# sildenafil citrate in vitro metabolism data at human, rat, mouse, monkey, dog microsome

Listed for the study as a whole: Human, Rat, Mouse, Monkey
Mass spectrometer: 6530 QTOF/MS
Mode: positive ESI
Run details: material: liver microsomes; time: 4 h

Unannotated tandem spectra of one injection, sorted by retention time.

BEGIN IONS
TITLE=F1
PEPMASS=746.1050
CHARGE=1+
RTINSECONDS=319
108.0461 8
136.0614 40
150.0541 31
178.0862 8
204.0675 8
302.0444 100
303.0504 17
312.0474 14
320.0583 19
400.0192 18
END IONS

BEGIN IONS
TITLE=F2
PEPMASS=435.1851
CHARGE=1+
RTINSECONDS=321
136.0613 18
240.0687 28
241.1048 29
241.1541 11
242.0961 13
269.1071 100
270.1031 21
285.0982 14
297.1401 16
298.1432 21
END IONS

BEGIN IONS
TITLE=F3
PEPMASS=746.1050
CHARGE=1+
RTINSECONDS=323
136.0611 33
150.0546 59
178.0872 7
204.0664 23
302.0439 100
303.0534 15
320.0548 30
321.0502 7
330.0460 7
400.0208 19
END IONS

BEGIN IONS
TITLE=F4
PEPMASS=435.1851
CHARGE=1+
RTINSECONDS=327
240.0604 21
241.1128 9
264.1003 9
268.0978 11
269.1055 100
270.1112 20
297.1370 20
298.1467 14
317.0667 10
318.0788 11
END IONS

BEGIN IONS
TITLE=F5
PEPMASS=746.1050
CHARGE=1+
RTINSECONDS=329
136.0612 50
150.0520 49
258.0549 10
301.0557 9
302.0429 100
303.0495 15
320.0563 36
321.0523 12
400.0200 17
594.0139 8
END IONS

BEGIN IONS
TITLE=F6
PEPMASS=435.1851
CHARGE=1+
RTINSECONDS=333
136.0649 37
169.0760 16
240.0596 29
269.1025 100
270.1142 73
285.0916 23
295.3518 14
297.1358 17
298.1548 12
299.1432 17
END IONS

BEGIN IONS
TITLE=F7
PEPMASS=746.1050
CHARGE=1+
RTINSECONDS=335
108.0416 15
136.0623 52
150.0560 31
162.0509 14
204.0715 14
222.0633 13
302.0429 100
303.0522 21
320.0561 54
400.0144 26
END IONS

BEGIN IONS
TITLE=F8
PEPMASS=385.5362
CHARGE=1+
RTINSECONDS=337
132.0893 100
136.0617 89
146.0535 28
194.9137 37
212.9233 26
219.0491 28
238.0224 35
242.8871 32
258.8673 32
280.8809 34
END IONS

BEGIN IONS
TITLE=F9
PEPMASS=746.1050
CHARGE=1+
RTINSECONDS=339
108.0465 10
136.0641 16
150.0530 32
302.0459 100
303.0367 7
320.0518 55
321.0552 8
370.0399 7
400.0242 20
410.0434 9
END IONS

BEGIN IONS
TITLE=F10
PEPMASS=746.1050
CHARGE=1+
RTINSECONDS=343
108.0441 17
136.0626 45
150.0516 19
160.0770 9
276.0675 15
302.0455 100
303.0445 11
312.0428 9
320.0520 20
400.0162 13
END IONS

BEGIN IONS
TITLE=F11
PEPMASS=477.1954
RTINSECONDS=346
150.0574 59
189.0505 50
202.0629 27
216.8971 29
254.9311 35
281.1118 100
282.0954 53
309.1353 31
310.1234 29
356.8057 28
END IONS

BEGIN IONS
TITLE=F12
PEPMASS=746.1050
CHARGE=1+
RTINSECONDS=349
108.0456 31
136.0633 47
150.0540 27
167.0760 8
178.0857 9
302.0448 100
320.0545 35
321.0632 17
400.0251 25
410.0229 9
END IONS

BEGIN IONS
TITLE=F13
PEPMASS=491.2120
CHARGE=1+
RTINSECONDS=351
100.0997 100
136.0602 12
266.8772 35
272.8869 13
281.1047 40
283.1228 14
309.1333 22
310.1414 18
371.0856 19
372.8365 28
END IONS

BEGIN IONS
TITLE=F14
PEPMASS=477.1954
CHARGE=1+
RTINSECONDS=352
128.1118 53
136.0642 100
240.0570 55
241.1035 75
281.1122 49
282.1031 46
298.8916 77
350.7813 67
386.7935 53
398.8324 50
END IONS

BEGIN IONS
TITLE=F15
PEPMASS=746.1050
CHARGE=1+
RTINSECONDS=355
108.0461 15
136.0656 35
150.0555 45
276.0623 13
302.0450 100
303.0525 17
320.0506 52
400.0190 49
410.0385 17
576.0131 15
END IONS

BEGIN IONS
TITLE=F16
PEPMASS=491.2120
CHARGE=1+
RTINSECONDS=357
102.0530 56
117.0418 63
136.0659 53
155.0595 58
170.0658 48
172.0998 100
282.8760 58
333.8394 37
379.1093 49
380.7895 56
END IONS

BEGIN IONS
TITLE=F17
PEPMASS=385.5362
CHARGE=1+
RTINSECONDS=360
119.0386 46
136.0630 100
137.0692 33
150.0644 22
161.9415 23
180.9773 21
240.8528 21
256.9232 31
260.8879 35
270.8853 21
END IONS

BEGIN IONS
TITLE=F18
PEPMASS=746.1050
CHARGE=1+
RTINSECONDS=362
136.0622 33
150.0568 37
151.0597 13
176.9947 8
204.0688 12
302.0444 100
320.0500 19
321.0541 17
410.0297 9
477.9816 8
END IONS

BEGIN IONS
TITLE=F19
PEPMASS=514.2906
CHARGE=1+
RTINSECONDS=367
110.0754 100
117.0513 58
136.0581 64
166.0607 25
183.0556 19
329.8448 22
336.8927 25
338.8640 36
342.8430 22
380.8535 28
END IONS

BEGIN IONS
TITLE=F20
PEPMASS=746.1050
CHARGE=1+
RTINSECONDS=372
108.0452 11
136.0613 42
150.0600 10
204.0652 21
232.0782 11
276.0604 9
302.0441 100
303.0499 13
320.0613 30
397.9931 10
END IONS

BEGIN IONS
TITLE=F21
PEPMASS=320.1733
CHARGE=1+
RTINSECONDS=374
102.9415 54
110.0049 24
120.9609 28
121.0615 28
122.9533 25
182.9130 100
198.8950 37
202.9099 73
233.0378 29
265.8382 27
END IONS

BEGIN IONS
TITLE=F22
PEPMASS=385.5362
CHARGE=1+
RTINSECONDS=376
136.0609 100
137.0592 40
153.9004 26
179.0527 33
206.9908 20
255.8218 26
258.8667 80
264.8786 27
270.8787 27
282.8721 24
END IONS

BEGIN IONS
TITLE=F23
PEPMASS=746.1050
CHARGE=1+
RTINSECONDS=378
136.0626 37
150.0578 50
162.0607 17
176.9895 10
178.0800 17
204.0630 14
302.0451 100
320.0558 51
400.0240 21
496.0396 11
END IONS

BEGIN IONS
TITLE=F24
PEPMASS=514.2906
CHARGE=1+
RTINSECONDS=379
117.0540 44
129.0998 39
136.0594 87
150.0523 75
177.0004 40
280.1416 88
281.0775 100
306.1019 85
322.8242 66
446.7065 37
END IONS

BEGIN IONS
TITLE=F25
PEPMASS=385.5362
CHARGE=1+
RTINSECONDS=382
108.0443 90
136.0612 100
150.0562 81
158.0538 33
186.8749 52
202.9139 40
222.8812 32
239.8354 44
242.8863 68
312.0520 31
END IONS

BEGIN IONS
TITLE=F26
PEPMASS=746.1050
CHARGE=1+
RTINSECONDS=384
108.0465 18
136.0638 44
150.0552 23
211.1505 9
276.0727 13
302.0404 100
304.0480 9
320.0586 29
400.0124 49
639.4113 16
END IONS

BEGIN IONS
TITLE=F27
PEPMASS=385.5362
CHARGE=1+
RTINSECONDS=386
120.9483 100
137.0642 99
167.0758 38
220.8705 41
235.0450 40
242.8855 42
243.8914 63
265.9455 62
271.9373 47
312.0577 84
END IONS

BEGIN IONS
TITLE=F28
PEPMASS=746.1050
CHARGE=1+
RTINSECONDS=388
108.0468 19
136.0618 26
150.0551 26
204.0603 9
276.0764 10
302.0446 100
303.0442 16
320.0625 13
383.2740 26
570.8137 9
END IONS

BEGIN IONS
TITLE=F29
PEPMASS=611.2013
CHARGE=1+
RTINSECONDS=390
153.0222 35
177.0556 100
179.0335 69
215.0344 60
264.0512 77
303.0841 41
304.0834 32
393.0932 38
434.7475 85
544.7643 38
END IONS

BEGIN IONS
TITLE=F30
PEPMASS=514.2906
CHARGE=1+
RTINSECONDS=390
117.0519 38
121.0518 34
136.0649 48
214.0773 38
231.0740 35
278.1080 34
288.9744 43
329.8327 100
353.7543 36
433.4903 52
END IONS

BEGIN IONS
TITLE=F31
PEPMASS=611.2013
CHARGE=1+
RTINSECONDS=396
153.0238 35
165.0202 39
179.0104 47
203.0315 38
217.0443 48
255.1092 58
303.0881 100
368.4115 43
437.2602 38
471.8540 36
END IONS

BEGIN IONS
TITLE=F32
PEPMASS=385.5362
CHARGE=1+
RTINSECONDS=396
127.9229 49
136.0593 100
147.9786 31
204.0812 34
206.9197 40
207.9200 28
258.8638 64
269.3291 37
276.8728 32
354.8036 30
END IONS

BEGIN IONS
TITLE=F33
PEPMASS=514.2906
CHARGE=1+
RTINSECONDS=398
133.0835 56
136.0674 82
204.0693 39
266.9376 49
269.0162 100
288.9041 43
312.0608 55
323.8094 51
330.8940 59
420.8209 50
END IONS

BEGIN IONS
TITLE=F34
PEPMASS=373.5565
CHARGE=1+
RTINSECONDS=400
102.9402 10
108.0446 28
119.0366 7
125.0709 8
136.0611 100
137.0650 14
200.9200 11
262.8698 12
280.8918 8
320.0561 7
END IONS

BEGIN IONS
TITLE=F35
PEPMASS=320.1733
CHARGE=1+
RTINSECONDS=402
120.9513 22
121.9544 21
180.9221 23
182.9091 53
191.0577 23
200.9223 43
202.9106 100
204.0708 38
220.9213 47
275.8864 20
END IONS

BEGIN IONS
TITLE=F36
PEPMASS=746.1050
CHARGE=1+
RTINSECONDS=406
108.0466 26
132.0730 26
136.0593 41
150.0558 27
276.0683 17
302.0421 100
303.0514 29
400.0011 22
410.0190 22
646.8575 27
END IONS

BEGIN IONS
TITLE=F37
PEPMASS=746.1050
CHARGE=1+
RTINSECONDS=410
108.0466 22
136.0616 27
150.0549 93
176.9961 16
271.1382 13
276.0684 28
302.0461 100
303.0524 13
320.0521 72
688.0467 16
END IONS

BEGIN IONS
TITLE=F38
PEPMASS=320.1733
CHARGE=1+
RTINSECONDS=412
120.9555 27
122.9520 34
131.0003 18
132.9269 97
172.8648 25
182.9053 38
200.9201 100
202.9208 31
242.8913 25
284.8919 61
END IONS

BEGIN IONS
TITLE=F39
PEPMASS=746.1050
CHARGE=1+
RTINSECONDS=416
136.0582 63
150.0535 70
176.9979 33
204.0548 16
222.0749 13
302.0414 100
302.7252 13
398.0092 16
400.0309 23
435.1247 34
END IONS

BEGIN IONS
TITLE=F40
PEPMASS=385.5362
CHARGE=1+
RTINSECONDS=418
108.0421 69
120.9510 41
129.9759 57
136.0606 100
150.0518 60
176.9916 50
220.9148 64
258.8615 45
289.9874 50
292.9047 57
END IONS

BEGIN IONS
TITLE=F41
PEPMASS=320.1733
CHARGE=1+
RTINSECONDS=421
109.9651 24
120.9514 20
128.9639 21
160.9068 48
184.9095 44
190.8504 24
200.0974 20
202.9118 38
254.8473 21
266.8136 100
END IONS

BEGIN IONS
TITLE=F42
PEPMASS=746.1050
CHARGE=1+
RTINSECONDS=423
127.0846 30
136.0607 45
150.0585 11
222.0637 10
258.0535 18
276.0699 14
302.0439 100
475.9272 13
514.0454 13
683.2906 13
END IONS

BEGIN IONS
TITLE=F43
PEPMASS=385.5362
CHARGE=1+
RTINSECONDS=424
119.0367 28
126.0498 13
136.0630 100
156.8882 14
175.0873 29
202.8761 15
238.0006 29
238.8728 13
312.0626 22
354.0189 19
END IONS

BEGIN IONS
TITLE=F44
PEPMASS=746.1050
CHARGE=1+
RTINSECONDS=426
123.0522 12
136.0630 61
150.0561 30
155.0840 26
178.0817 13
221.0862 23
258.0651 19
302.0433 100
320.0576 23
530.8483 11
END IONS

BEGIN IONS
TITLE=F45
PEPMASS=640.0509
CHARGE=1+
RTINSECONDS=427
119.0305 16
136.0630 100
140.8745 4
208.1224 4
312.0454 10
429.1003 4
463.7332 10
498.7286 4
569.4905 4
621.1894 8
END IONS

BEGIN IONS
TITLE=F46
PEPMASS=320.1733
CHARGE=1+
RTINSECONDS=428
103.9434 57
105.0711 60
118.9144 37
120.9506 29
125.0562 42
140.9575 29
183.9151 56
184.8993 25
200.9186 60
202.9104 100
END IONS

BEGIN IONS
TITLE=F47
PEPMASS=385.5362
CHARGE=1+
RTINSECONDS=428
108.0469 24
136.0626 100
137.0679 22
150.0515 29
162.8955 20
194.9674 30
200.9259 18
234.9702 20
258.8618 24
298.9373 16
END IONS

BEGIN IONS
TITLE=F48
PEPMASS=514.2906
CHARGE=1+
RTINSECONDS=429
127.0398 41
130.1017 20
136.0616 100
153.1113 43
220.9212 46
345.8351 37
362.8371 55
388.8083 28
414.8206 20
424.8009 42
END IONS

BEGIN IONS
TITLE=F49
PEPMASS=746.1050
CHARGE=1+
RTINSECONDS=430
108.0396 33
136.0637 59
148.0811 14
220.0647 43
276.0565 20
302.0502 100
320.0563 50
403.6992 14
417.8855 34
442.0183 10
END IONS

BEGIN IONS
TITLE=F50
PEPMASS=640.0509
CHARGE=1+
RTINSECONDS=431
136.0629 100
137.0639 6
176.9973 17
330.0576 3
423.7650 13
428.0472 7
432.1111 9
491.2936 4
507.9862 9
532.1329 6
END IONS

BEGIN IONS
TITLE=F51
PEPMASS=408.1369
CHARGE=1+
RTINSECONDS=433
136.0580 58
137.0697 75
150.0528 100
199.0676 61
200.9166 50
232.8665 50
239.9941 69
274.8259 50
296.1307 50
297.0937 89
END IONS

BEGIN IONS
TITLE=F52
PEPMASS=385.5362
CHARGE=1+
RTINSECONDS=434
125.0675 67
136.0607 96
144.9379 52
150.0533 52
167.0828 44
184.9145 48
202.8926 100
256.0118 55
264.9219 35
307.9077 58
END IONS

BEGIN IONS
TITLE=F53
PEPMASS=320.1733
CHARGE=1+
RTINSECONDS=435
102.9449 30
113.9547 29
119.0286 33
120.9540 83
142.9162 48
168.9514 77
182.9060 100
202.9155 71
204.8796 48
305.8483 80
END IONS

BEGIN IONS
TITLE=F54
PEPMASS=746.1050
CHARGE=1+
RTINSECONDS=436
108.0426 18
150.0572 15
178.0922 9
204.0632 16
243.0981 33
302.0487 100
320.0531 47
400.0023 10
456.1450 12
496.0424 26
END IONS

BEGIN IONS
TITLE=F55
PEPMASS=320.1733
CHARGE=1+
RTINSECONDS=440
110.9716 59
128.9187 49
141.8719 100
150.9279 49
167.0624 77
178.8999 40
183.9109 50
184.9052 93
200.9336 50
202.9245 79
END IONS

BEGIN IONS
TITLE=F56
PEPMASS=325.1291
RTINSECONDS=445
147.0441 8
150.9540 24
159.8750 7
160.9875 14
184.9010 30
190.0166 7
202.9096 100
208.9176 8
220.9203 52
262.8840 5
END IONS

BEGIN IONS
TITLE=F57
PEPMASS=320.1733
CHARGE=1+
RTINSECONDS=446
101.9621 64
134.9044 58
142.9427 43
171.0650 71
176.9699 47
184.9081 100
186.1283 41
198.9218 67
200.9189 50
202.9083 51
END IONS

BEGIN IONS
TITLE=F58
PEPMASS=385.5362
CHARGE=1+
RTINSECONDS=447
136.0622 100
137.0678 24
177.0020 19
215.0105 28
220.9366 22
222.9599 24
236.8876 27
240.8470 18
241.8864 20
258.8667 19
END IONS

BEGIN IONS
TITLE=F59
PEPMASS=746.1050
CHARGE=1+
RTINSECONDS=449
136.0664 27
150.0557 51
220.0966 25
302.0505 100
302.1039 28
320.0588 75
382.0199 30
586.6304 33
613.7424 52
674.5071 38
END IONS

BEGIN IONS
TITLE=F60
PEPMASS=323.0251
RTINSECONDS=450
101.0520 36
127.0301 26
136.0580 21
200.9123 8
202.9101 100
216.8719 10
217.0562 11
220.9230 35
282.9014 15
320.8185 14
END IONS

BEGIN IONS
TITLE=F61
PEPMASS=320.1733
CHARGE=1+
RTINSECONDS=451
100.0565 41
105.9421 21
122.9583 100
123.0600 42
147.8989 62
159.8948 38
162.9165 29
185.8928 40
202.9042 33
260.8884 19
END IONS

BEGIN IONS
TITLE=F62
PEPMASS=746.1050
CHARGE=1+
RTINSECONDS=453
108.0426 25
136.0613 68
150.0540 10
178.0814 9
258.0463 9
272.1125 11
276.0648 13
302.0466 100
382.0096 9
593.9944 20
END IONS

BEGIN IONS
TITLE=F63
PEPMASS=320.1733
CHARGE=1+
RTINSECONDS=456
100.0432 49
113.9653 44
122.9479 100
124.9139 22
140.9458 37
168.8997 46
172.9344 49
180.9025 61
184.9022 54
202.9120 50
END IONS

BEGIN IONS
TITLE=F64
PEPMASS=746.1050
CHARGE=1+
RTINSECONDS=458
150.0576 33
258.0691 12
302.0500 100
320.0590 28
320.3725 8
328.0693 11
400.0214 14
412.0328 17
428.0439 13
507.9897 18
END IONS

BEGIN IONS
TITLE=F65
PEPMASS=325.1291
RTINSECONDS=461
111.9798 11
124.0205 16
140.9489 13
150.9523 18
162.9105 12
196.9623 34
202.9087 100
220.9164 20
244.8792 18
262.8846 12
END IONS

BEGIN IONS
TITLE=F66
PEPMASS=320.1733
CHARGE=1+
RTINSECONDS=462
121.9520 39
123.0738 32
132.9941 29
160.9916 29
182.9095 100
186.9203 30
188.9005 34
191.1102 34
194.9233 34
202.9183 40
END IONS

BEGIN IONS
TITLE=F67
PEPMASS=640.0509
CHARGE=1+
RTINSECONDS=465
125.0686 33
136.0616 100
176.9964 16
346.0593 6
383.9508 8
453.2682 5
470.8042 18
475.0468 8
498.8491 9
586.3237 9
END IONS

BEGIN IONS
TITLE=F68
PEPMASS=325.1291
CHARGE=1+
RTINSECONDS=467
117.0587 27
126.9245 12
151.9101 13
154.0866 20
190.9168 17
202.9109 100
214.9343 20
220.9137 38
232.0824 16
243.0638 18
END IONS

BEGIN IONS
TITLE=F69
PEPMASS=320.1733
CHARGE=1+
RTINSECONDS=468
100.0473 100
128.0628 35
132.9620 32
136.0675 44
162.0560 95
177.1237 52
201.9205 59
202.9066 50
220.9151 96
263.1396 31
END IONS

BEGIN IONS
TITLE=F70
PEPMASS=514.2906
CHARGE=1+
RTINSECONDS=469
120.0784 21
233.0918 100
257.1443 33
278.7982 55
296.8640 38
334.8278 43
338.7944 27
350.3103 18
351.0921 16
408.8438 44
END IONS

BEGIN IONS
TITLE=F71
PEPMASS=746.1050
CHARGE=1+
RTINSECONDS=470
136.0612 83
176.0662 20
200.1367 19
204.0707 20
232.0801 27
276.0509 34
277.0429 29
302.0460 100
320.0505 56
442.0316 21
END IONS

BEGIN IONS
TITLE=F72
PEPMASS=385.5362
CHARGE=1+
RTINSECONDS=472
108.0436 55
136.0623 95
136.9319 98
152.9000 64
169.0368 80
182.9174 60
185.0632 52
192.8558 51
264.8388 100
264.8868 88
END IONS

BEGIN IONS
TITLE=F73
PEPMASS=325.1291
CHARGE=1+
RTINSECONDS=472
113.9960 9
122.9577 16
136.9341 17
137.9053 16
150.0538 9
151.0319 11
163.0282 9
184.9016 40
202.9111 67
220.9154 100
END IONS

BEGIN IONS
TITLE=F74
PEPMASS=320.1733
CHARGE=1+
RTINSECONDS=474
120.9520 49
122.9508 47
129.9625 46
136.0680 23
144.9264 27
154.9544 37
160.9611 27
200.9205 23
202.9041 100
244.1390 36
END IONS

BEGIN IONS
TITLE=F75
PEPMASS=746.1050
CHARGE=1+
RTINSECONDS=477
136.0651 63
156.0522 18
258.0564 19
302.0448 100
320.0526 42
400.0151 60
477.9735 31
479.1089 20
515.7073 31
633.3625 47
END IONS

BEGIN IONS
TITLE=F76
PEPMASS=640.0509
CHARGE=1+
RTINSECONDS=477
129.1054 10
136.0608 100
137.0587 40
312.0358 14
330.0610 12
374.9383 9
410.0223 17
413.2357 7
428.0344 18
447.9629 9
END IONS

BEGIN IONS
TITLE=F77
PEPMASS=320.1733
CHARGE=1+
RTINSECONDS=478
101.9491 69
118.9234 65
165.0705 58
183.9148 78
184.9059 82
186.9155 84
196.9751 57
200.9239 71
202.0226 70
244.8844 100
END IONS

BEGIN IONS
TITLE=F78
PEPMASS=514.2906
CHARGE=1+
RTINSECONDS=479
103.9266 11
119.0161 100
162.0165 15
285.8101 36
316.8318 15
348.8625 31
384.8401 17
402.7628 62
416.8345 24
503.9241 18
END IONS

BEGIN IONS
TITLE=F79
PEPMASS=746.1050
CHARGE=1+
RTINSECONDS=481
101.0779 18
136.0657 100
204.0623 41
258.0515 16
302.0482 40
312.0417 14
400.0284 18
553.9268 14
577.1065 20
655.3738 12
END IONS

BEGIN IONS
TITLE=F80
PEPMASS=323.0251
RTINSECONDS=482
105.0292 23
119.0393 27
134.0382 21
142.9009 52
142.9403 38
161.9102 24
181.1013 17
186.9099 30
202.9068 100
216.9296 18
END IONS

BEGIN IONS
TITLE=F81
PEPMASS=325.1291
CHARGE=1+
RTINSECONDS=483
102.9438 19
117.0138 9
165.8233 10
179.0805 11
184.8980 26
202.9121 100
205.8151 15
220.9208 53
229.0568 9
244.8818 10
END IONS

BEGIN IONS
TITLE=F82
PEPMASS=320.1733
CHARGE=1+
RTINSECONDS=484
100.0454 56
150.9332 94
150.9614 67
156.9897 56
158.9482 69
182.9005 42
184.9019 47
188.9086 60
198.9299 84
232.0894 100
END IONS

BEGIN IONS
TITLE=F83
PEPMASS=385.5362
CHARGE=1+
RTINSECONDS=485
108.0450 58
136.0569 51
150.0555 62
164.8668 100
202.9671 40
220.9292 65
224.8873 67
247.8255 57
269.0093 50
280.8916 41
END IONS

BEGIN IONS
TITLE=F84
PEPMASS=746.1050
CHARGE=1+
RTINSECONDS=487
108.0443 31
204.0582 11
240.0961 19
276.0694 14
302.0435 100
312.0389 29
320.0674 12
437.1069 11
576.0143 19
655.7291 12
END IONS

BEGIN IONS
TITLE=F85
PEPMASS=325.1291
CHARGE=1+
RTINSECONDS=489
115.0217 13
142.9508 5
152.8990 9
176.8819 8
184.8977 17
192.9073 7
202.9112 100
206.9033 7
220.9173 10
220.9757 6
END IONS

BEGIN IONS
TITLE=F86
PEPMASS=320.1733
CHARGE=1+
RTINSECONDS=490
103.0492 48
105.0033 28
120.9526 42
135.0829 23
142.9900 40
182.9086 99
194.0766 38
200.9231 53
202.9088 100
231.0296 29
END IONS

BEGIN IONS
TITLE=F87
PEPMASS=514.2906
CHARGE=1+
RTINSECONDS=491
116.0754 25
129.0997 18
143.9323 32
144.0858 100
154.0879 19
218.0863 23
256.8864 11
321.2063 12
322.8057 19
444.3242 12
END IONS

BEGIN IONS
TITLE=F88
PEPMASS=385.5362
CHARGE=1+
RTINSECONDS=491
123.0528 100
135.0627 56
136.0607 99
159.0810 64
166.9166 46
202.9154 58
220.8771 52
240.8504 47
280.8824 70
282.8686 83
END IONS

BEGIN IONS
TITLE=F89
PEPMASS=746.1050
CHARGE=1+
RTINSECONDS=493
108.0387 26
136.0609 88
148.0772 45
150.0599 41
177.0018 63
178.0867 68
212.0925 31
276.0633 59
302.0504 100
729.1015 33
END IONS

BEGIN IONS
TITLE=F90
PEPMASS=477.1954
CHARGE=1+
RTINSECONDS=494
213.0747 20
235.0971 13
280.0993 17
281.1042 58
295.1125 21
297.0962 20
303.7905 41
310.1482 100
311.1607 15
357.0981 13
END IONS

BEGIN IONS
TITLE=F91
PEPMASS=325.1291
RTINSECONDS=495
120.9530 20
140.9510 21
163.0070 12
184.8924 41
202.9068 100
203.8967 10
219.0767 9
220.9228 24
258.8450 12
258.9046 9
END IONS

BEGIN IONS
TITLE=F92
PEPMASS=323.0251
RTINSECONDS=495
101.0507 32
116.9732 9
121.0658 15
135.9910 14
162.0294 12
177.0489 11
202.9069 100
216.9276 17
220.9217 16
255.8359 14
END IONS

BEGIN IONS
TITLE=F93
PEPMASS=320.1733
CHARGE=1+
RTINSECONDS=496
100.0480 68
102.9249 39
120.9505 58
125.0242 52
182.9088 59
200.9211 58
202.9089 100
214.8568 24
222.8734 40
229.0457 30
END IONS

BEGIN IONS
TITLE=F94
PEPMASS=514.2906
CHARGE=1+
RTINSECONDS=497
100.0472 40
108.0429 100
320.8413 69
342.8295 37
343.1409 74
384.8013 36
390.8076 34
392.7846 34
437.6842 61
464.8000 34
END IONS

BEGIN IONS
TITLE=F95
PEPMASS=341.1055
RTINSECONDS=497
116.9230 10
143.9315 14
146.9711 11
182.9110 11
184.8976 36
202.9089 100
212.8999 18
220.9193 62
242.8634 8
262.1513 9
END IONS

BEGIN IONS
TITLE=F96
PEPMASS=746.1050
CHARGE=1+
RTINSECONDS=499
150.0555 38
151.0638 30
157.0942 16
185.0943 13
302.0442 100
320.0490 54
320.7193 6
523.7687 7
591.7946 7
715.5086 6
END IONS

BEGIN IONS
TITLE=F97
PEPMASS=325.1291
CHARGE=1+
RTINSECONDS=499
104.9387 23
118.9264 8
121.0961 6
136.9167 18
150.0539 4
157.0439 6
184.9020 9
202.9106 100
220.9159 56
244.9056 4
END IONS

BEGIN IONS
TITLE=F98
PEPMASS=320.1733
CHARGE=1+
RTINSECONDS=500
100.0494 34
120.9485 27
121.9553 28
125.0597 79
136.0609 64
182.9110 39
184.8928 32
201.9162 32
202.9066 100
273.8641 34
END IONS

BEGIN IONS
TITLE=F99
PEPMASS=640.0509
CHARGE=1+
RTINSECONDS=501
136.0621 100
137.0635 7
142.0822 13
260.9306 3
359.0077 17
391.7439 5
428.0432 42
456.8766 5
634.4059 4
END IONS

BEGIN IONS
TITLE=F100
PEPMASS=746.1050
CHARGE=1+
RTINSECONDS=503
120.0819 24
136.0611 54
150.0518 22
178.0847 100
195.0729 29
200.0555 30
302.0712 66
320.0492 19
400.0142 54
577.0508 27
END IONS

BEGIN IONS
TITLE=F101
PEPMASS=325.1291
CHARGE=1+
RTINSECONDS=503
112.0542 20
112.9673 41
115.9773 37
140.9491 20
143.9175 23
174.9365 32
184.8950 43
202.9169 100
204.9140 64
220.9239 90
END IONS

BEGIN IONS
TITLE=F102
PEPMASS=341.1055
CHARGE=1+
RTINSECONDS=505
122.9547 18
156.9417 52
184.9017 26
194.9118 11
202.9125 100
204.9043 23
220.9205 78
224.8840 16
242.8945 18
302.8439 12
END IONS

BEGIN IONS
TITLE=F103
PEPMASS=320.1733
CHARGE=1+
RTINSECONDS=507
100.9274 37
102.9447 24
115.9654 53
120.9563 100
137.0946 29
139.9668 62
140.9606 89
159.8988 54
184.9005 66
202.9016 31
END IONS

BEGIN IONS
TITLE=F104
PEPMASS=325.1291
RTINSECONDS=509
124.9920 28
130.9576 19
140.9563 16
144.9345 7
150.8828 12
187.8672 18
190.9138 12
202.9088 100
219.8848 19
220.9188 68
END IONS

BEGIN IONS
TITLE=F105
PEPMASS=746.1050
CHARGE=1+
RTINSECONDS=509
130.0663 20
150.0565 33
276.0587 13
302.0474 100
303.0582 16
320.0535 26
321.0581 22
345.0513 13
463.6654 12
576.0006 21
END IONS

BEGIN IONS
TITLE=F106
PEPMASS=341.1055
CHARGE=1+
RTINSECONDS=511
156.9655 15
178.0778 11
184.9014 21
202.9084 100
207.0386 12
220.9167 52
222.9209 14
232.8667 14
251.1048 10
334.7991 10
END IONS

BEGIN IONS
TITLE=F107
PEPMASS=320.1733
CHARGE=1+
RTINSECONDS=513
120.9526 15
135.0477 18
168.9002 22
183.9090 18
184.8973 54
198.9293 13
202.9084 100
220.9193 21
243.8893 13
244.8716 13
END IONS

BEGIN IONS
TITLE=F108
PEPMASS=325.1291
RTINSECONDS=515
140.9454 29
150.9516 22
196.9635 29
198.8591 24
202.9142 100
214.8552 27
218.9344 17
220.9180 66
262.8853 16
291.8266 21
END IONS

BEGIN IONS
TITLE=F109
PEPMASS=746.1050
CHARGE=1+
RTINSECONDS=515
136.0634 53
150.0607 14
276.0719 22
301.0592 26
302.0549 100
354.0678 41
401.0161 47
481.1010 18
593.9893 21
598.3398 18
END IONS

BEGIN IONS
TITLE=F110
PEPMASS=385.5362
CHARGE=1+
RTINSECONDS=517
136.0629 100
137.0410 40
137.0929 49
167.0864 38
168.0143 38
186.0787 70
202.9091 87
220.8901 44
246.8809 63
280.8923 67
END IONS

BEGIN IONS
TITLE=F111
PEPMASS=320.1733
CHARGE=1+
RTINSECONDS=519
100.0466 46
101.0490 47
112.9992 49
120.9531 44
140.9161 60
144.9212 41
168.9055 81
182.9151 100
182.9861 68
200.9183 68
END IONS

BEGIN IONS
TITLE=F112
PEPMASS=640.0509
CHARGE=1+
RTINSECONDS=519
101.0725 13
136.0615 100
137.0716 13
163.0742 13
252.0410 11
319.1078 18
411.0051 6
428.0377 11
520.7256 14
527.2416 21
END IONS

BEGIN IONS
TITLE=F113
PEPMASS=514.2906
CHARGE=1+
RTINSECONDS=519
161.0838 41
214.1060 81
274.9179 32
278.8241 28
279.9041 100
279.9871 34
332.8976 44
342.8473 19
390.8152 77
422.8226 25
END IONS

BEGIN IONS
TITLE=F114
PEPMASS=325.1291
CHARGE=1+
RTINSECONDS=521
104.9411 17
130.0744 15
132.9151 26
144.8914 12
182.0255 15
184.9138 10
202.9126 100
220.9225 35
244.8817 19
269.9463 16
END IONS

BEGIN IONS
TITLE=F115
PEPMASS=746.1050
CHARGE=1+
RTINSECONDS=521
136.0642 100
145.0958 73
150.0540 51
178.0459 76
178.0714 68
302.0405 59
320.0526 100
428.0620 51
517.0505 69
549.2381 58
END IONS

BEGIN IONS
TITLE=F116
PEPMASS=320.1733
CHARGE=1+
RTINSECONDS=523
120.9544 100
130.9519 79
142.9522 81
151.0817 69
157.9612 75
182.9160 54
184.8901 61
202.9126 50
220.9200 54
292.8647 59
END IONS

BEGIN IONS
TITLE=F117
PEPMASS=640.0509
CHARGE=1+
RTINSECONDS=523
102.0537 11
119.0300 20
136.0623 100
138.0639 20
141.1107 12
316.9012 11
484.7525 10
491.7506 18
518.9058 32
586.1973 8
END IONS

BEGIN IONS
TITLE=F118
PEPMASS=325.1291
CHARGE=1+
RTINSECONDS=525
120.9517 22
140.9530 27
184.8998 21
200.9174 18
201.0164 36
202.9057 53
220.9229 100
244.8722 18
302.8653 15
320.8273 19
END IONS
